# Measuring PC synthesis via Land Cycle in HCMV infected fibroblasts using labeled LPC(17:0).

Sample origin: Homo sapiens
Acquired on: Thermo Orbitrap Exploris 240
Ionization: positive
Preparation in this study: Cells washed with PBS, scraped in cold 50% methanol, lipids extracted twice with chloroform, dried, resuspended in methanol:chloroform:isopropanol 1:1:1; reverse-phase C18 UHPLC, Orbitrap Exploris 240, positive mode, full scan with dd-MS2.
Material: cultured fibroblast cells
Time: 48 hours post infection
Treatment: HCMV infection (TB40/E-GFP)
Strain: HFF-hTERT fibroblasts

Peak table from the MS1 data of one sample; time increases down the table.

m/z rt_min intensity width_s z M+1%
1298.1528 1.50 2.5e5 18 - -
842.3980 1.50 2.5e5 17 - -
896.3632 1.50 2.5e5 15 - -
1304.0704 1.50 2.4e5 12 - -
488.6552 1.50 2.3e5 18 - -
1016.2737 1.50 2.2e5 21 - -
604.5725 1.50 2.0e5 25 - -
838.4041 1.50 2.0e5 18 1 35
372.7380 1.50 1.9e5 18 - -
1018.2705 1.50 1.8e5 15 - -
844.3951 1.50 1.6e5 13 - -
766.6154 1.50 1.3e5 13 - -
781.4451 1.50 1.3e5 13 - -
779.9650 1.50 1.1e5 10 1 72
810.4231 1.50 1.1e5 13 - -
754.4617 1.50 1.1e5 7 - -
1299.1896 1.50 1.1e5 15 - -
753.6714 1.50 8.3e4 10 - -
745.7576 1.50 7.7e4 12 - -
1481.9409 1.50 7.6e4 22 - -
1065.8005 1.50 7.2e4 7 1 93
1064.3220 1.50 6.8e4 12 - -
1216.1711 1.50 6.8e4 4 - -
841.3995 1.50 6.7e4 6 - -
1061.3637 1.50 6.4e4 7 - -
865.4226 1.50 5.6e4 4 - -
1207.7379 1.50 5.2e4 6 - -
775.4902 1.51 4.1e5 26 - -
956.3183 1.51 3.5e5 18 1 18
898.3596 1.51 2.8e5 20 - -
432.6936 1.51 2.5e5 27 - -
1288.2430 1.51 2.4e5 16 - -
335.1060 1.51 2.2e5 22 - -
1285.2849 1.51 1.8e5 11 - -
1307.1054 1.51 1.8e5 11 - -
492.6493 1.51 1.8e5 16 - -
902.3538 1.51 1.8e5 16 - -
1291.1996 1.51 1.8e5 13 - -
759.6626 1.51 1.7e5 10 - -
1283.2869 1.51 1.7e5 13 - -
722.4869 1.51 1.7e5 18 1 60
771.5706 1.51 1.6e5 15 - -
1302.1492 1.51 1.4e5 18 - -
1132.1913 1.51 1.1e5 18 - -
1289.2044 1.51 1.1e5 10 - -
813.4192 1.51 1.1e5 5 1 52
486.6582 1.51 1.0e5 18 - -
904.3509 1.51 1.0e5 16 - -
1370.0176 1.51 9.7e4 7 - -
753.4634 1.51 8.4e4 12 - -
1289.2781 1.51 7.9e4 12 - -
694.5060 1.51 7.7e4 6 - -
777.9675 1.51 7.6e4 4 - -
602.5753 1.51 7.2e4 16 - -
749.7521 1.51 7.0e4 10 - -
953.8403 1.51 6.8e4 8 - -
947.4052 1.51 6.7e4 16 - -
949.3655 1.51 6.6e4 9 - -
1485.9343 1.51 6.4e4 16 - -
1294.2348 1.51 6.1e4 16 - -
768.6118 1.51 6.0e4 15 - -
520.3328 1.51 5.4e4 15 - -
1263.4655 1.51 5.2e4 10 - -
1310.0609 1.52 3.7e5 20 - -
1300.1505 1.52 2.6e5 14 - -
1305.1062 1.52 2.5e5 18 - -
762.6216 1.52 2.3e5 13 - -
1296.1549 1.52 2.0e5 14 - -
1134.1883 1.52 1.0e5 16 - -
752.4646 1.52 1.0e5 9 - -
948.4044 1.52 9.9e4 11 - -
747.7546 1.52 8.9e4 13 - -
773.5676 1.52 7.8e4 13 - -
955.8376 1.52 7.4e4 14 - -
952.8800 1.52 6.7e4 7 - -
670.5194 1.52 6.3e4 23 - -
1066.3189 1.52 6.2e4 8 - -
388.2542 1.52 5.9e4 19 - -
1128.1955 1.52 5.2e4 5 - -
761.5847 1.52 5.2e4 10 - -
1301.1097 1.53 2.1e5 21 - -
662.5314 1.53 1.6e5 24 - -
1299.1137 1.53 1.3e5 13 - -
754.7072 1.53 1.0e5 13 - -
1304.1442 1.53 9.3e4 15 - -
1309.1012 1.53 8.3e4 18 - -
756.7043 1.53 7.5e4 16 - -
1311.0977 1.53 6.6e4 5 - -
1036.3387 1.53 6.4e4 9 - -
1656.8461 1.53 5.5e4 4 - -
1308.0641 1.54 3.9e5 21 - -
778.4485 1.54 3.8e5 25 - -
960.3118 1.54 3.1e5 14 - -
664.5285 1.54 2.8e5 15 1 30
1303.1086 1.54 2.6e5 16 - -
608.5666 1.54 2.6e5 27 - -
430.6966 1.54 2.5e5 29 - -
781.4812 1.54 2.3e5 21 - -
610.5638 1.54 1.7e5 20 - -
1278.3316 1.54 1.5e5 8 - -
